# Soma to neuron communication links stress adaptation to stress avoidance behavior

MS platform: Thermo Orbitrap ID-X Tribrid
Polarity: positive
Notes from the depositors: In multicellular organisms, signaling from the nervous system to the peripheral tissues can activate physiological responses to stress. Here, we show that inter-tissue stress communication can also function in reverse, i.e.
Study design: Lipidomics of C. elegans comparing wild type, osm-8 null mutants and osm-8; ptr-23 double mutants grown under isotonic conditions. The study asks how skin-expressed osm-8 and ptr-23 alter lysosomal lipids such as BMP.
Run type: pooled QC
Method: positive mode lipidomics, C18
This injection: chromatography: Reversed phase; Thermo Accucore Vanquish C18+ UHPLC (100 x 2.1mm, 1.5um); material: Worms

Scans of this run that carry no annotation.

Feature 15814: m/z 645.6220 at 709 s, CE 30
strong (>30%): 72.8046 73.9018 86.1249 269.8847 271.2351

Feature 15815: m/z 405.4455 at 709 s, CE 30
strong (>30%): 101.0760 128.8444 167.0032 178.8671

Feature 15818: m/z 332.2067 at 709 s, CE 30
strong (>30%): 58.6431 61.7581 88.3470 143.7370 220.4704 234.7314 252.3713 272.9996

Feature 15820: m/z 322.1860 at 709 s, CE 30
strong (>30%): 73.6961 80.4198 81.2581 123.3195

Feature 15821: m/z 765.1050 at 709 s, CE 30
strong (>30%): 184.0731
medium (5-30%): 86.0964 146.9816 511.3911 592.5295 716.5108 717.5278
weak (<5%): 84.0377 193.8349 217.1679 291.2116 452.3169

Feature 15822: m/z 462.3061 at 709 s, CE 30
strong (>30%): 62.4790 68.9265

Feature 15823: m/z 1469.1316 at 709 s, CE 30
strong (>30%): 184.0731
medium (5-30%): 154.0032 187.1270 469.6683 753.6197

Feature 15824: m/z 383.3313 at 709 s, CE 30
strong (>30%): 383.3306
medium (5-30%): 53.7411 66.7673 107.0707 147.1981 148.5542 213.2749 287.5627

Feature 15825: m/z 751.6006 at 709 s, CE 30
strong (>30%): 184.0732
weak (<5%): 86.0962

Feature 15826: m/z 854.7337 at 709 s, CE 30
strong (>30%): 184.0729
medium (5-30%): 182.0232 276.9097

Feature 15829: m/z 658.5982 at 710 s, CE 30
strong (>30%): 89.0596 113.0591 133.0858 475.1794 487.3209

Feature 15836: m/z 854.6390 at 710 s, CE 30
strong (>30%): 184.0731
medium (5-30%): 105.5173 116.9445 292.5865 305.7950

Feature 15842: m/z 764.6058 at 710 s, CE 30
strong (>30%): 184.0732
medium (5-30%): 86.0963 146.9818 511.3880 570.5518 592.5299 716.5184
weak (<5%): 185.0770 247.7603 335.2995 464.3148 753.6147

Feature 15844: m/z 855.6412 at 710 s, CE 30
strong (>30%): 146.9822 184.0733 673.5209
medium (5-30%): 135.8543 619.4406

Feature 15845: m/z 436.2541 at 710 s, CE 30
strong (>30%): 51.2689 60.6459 61.1537 72.1194 193.2510 325.9993

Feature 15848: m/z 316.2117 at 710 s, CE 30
strong (>30%): 116.9818 173.8716 204.2617 316.2135

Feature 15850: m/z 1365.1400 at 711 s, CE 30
strong (>30%): 184.0737 316.3342 867.8173 1229.8320

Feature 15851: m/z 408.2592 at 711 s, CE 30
strong (>30%): 52.0827 69.0081 172.5447 322.1797

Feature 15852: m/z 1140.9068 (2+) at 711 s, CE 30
strong (>30%): 184.0730 775.5919
medium (5-30%): 307.3951 511.3932 592.5330 678.8574 716.5166 753.6154 776.6057 881.4064 1506.2418

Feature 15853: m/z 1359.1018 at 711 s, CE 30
strong (>30%): 184.0743 502.4609 653.5644 724.0643

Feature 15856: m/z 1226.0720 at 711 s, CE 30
strong (>30%): 144.2512 184.0737 222.5600 317.6100 1079.2123

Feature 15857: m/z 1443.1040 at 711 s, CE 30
strong (>30%): 184.0737 647.5116
medium (5-30%): 211.7976 556.8992

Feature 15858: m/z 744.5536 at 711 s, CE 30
strong (>30%): 105.8657 184.0733 235.9541 575.5027
medium (5-30%): 140.0096 558.7346

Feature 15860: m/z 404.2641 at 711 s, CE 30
strong (>30%): 54.5773 82.9587 122.1263

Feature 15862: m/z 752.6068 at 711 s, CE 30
strong (>30%): 184.0733
weak (<5%): 86.0963

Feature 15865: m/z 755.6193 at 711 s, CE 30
strong (>30%): 184.0732 185.0766
medium (5-30%): 186.0776
weak (<5%): 86.0964 187.0809 615.5237

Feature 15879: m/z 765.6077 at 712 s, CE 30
strong (>30%): 184.0733
medium (5-30%): 86.0964 133.1020 146.9691 146.9816 185.0762 339.2876 464.3131 511.3873 576.4035 593.5294 625.5206 716.5184 717.5190

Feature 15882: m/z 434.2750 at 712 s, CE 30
strong (>30%): 57.8041 67.3809 69.4218 91.4676 102.3047 219.4750 357.7291

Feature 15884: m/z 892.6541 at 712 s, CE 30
strong (>30%): 184.0726
medium (5-30%): 176.1561 219.7577 714.4554

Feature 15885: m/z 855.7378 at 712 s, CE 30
strong (>30%): 146.9824 184.0737 673.5140
medium (5-30%): 133.0764 137.9288 797.5006

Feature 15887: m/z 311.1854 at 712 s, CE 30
strong (>30%): 65.9658 75.0859 88.0100 191.1277 304.2725

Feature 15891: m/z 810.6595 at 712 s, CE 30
strong (>30%): 184.0734
medium (5-30%): 185.0766
weak (<5%): 86.0963

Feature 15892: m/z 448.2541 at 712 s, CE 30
strong (>30%): 63.9731 76.4561 88.1117 96.2012 100.7677 159.6822 225.6121 245.7104

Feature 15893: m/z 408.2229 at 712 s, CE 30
strong (>30%): 68.0169 80.5358 126.0734 197.5192

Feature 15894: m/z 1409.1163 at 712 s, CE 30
strong (>30%): 212.9761 1127.9572

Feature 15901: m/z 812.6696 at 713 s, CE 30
strong (>30%): 184.0732
medium (5-30%): 185.0765 186.0776
weak (<5%): 86.0962

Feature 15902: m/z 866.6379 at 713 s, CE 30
strong (>30%): 184.0734
medium (5-30%): 808.5857
weak (<5%): 109.0340 127.1147 184.0948 223.2326 248.1441

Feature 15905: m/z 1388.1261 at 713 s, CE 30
strong (>30%): 146.9816 575.3420 589.9492 592.5358 695.9805 716.5175

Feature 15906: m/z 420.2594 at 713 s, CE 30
strong (>30%): 70.2499 99.0440 179.6434 181.0690 241.6449

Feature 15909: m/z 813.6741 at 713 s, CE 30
strong (>30%): 184.0732
medium (5-30%): 185.0763 186.0775
weak (<5%): 86.0964 184.0513

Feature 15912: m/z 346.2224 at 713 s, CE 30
strong (>30%): 97.0643 107.1384 143.9423 209.2056 278.2545

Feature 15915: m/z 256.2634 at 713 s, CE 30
strong (>30%): 256.2638
medium (5-30%): 85.9087 97.2668 120.3762 130.2811

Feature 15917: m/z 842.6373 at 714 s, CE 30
strong (>30%): 184.0731
medium (5-30%): 150.9039 374.9543 795.0848

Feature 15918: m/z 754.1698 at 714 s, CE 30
strong (>30%): 184.0733
weak (<5%): 86.0962 185.0766

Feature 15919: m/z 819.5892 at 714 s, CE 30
strong (>30%): 184.0735 603.5333
medium (5-30%): 146.9808 173.2240 636.5151

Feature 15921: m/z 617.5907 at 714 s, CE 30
strong (>30%): 85.9859 142.9439 484.1805 502.1238 509.3478

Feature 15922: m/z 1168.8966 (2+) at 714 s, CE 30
strong (>30%): 184.0730
medium (5-30%): 196.7051 216.9372 288.6139 376.2375 511.3912 716.5228 753.6157 775.5871

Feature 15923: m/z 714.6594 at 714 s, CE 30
strong (>30%): 90.0578 111.1497 237.0927 391.0652

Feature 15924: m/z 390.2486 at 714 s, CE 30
strong (>30%): 149.0234
medium (5-30%): 54.4749 73.0475 142.5260 148.6371 171.5141 178.7095 198.2502

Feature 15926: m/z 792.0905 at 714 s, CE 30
strong (>30%): 184.0731
medium (5-30%): 86.0964 146.9820 162.9551 189.8482 524.3167 592.5310 607.5906 690.7217 716.5231 732.4969 733.5071

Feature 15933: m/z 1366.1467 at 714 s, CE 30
strong (>30%): 184.0737 369.1084 579.4914 741.8417 867.4658

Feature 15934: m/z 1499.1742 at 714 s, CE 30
strong (>30%): 184.0731
medium (5-30%): 753.6113
weak (<5%): 746.5712

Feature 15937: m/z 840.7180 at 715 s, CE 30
strong (>30%): 91.7053 95.3316 120.4317 149.2202 184.0730

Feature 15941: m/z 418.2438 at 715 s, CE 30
strong (>30%): 88.1119 94.6762 127.7055 245.8839

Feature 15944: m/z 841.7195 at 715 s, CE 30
strong (>30%): 184.0730
medium (5-30%): 166.2155 250.3101 688.8627

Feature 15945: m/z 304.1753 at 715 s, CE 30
strong (>30%): 55.0877 57.1981 59.1163 66.6031 80.7132 97.4952 281.4174

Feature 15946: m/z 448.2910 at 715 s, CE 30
strong (>30%): 88.1119 93.0039 125.7049 136.1076 140.4638

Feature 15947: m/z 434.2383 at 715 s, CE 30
strong (>30%): 88.1120 153.0536 186.1852 338.1471 429.3269

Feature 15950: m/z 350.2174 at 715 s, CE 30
strong (>30%): 50.7915 57.1898 65.6300 71.3457 77.7771 134.7543 291.4264 341.5016

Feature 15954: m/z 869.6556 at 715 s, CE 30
strong (>30%): 184.0732
medium (5-30%): 185.0777 300.0149 511.3861
weak (<5%): 464.3154 755.5102

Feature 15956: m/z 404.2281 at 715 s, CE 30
strong (>30%): 84.0126 88.1117 95.0206 326.4038

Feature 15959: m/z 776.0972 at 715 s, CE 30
strong (>30%): 146.9816 592.5289
medium (5-30%): 86.0963 184.0732 185.0761 186.0777 570.5466 571.5495 593.5330 716.5212 717.5240
weak (<5%): 95.0852 164.0085 272.2957 474.2943 635.5056

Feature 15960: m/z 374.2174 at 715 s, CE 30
strong (>30%): 78.0289 88.1120 110.2689 128.9353 151.7768 264.4810
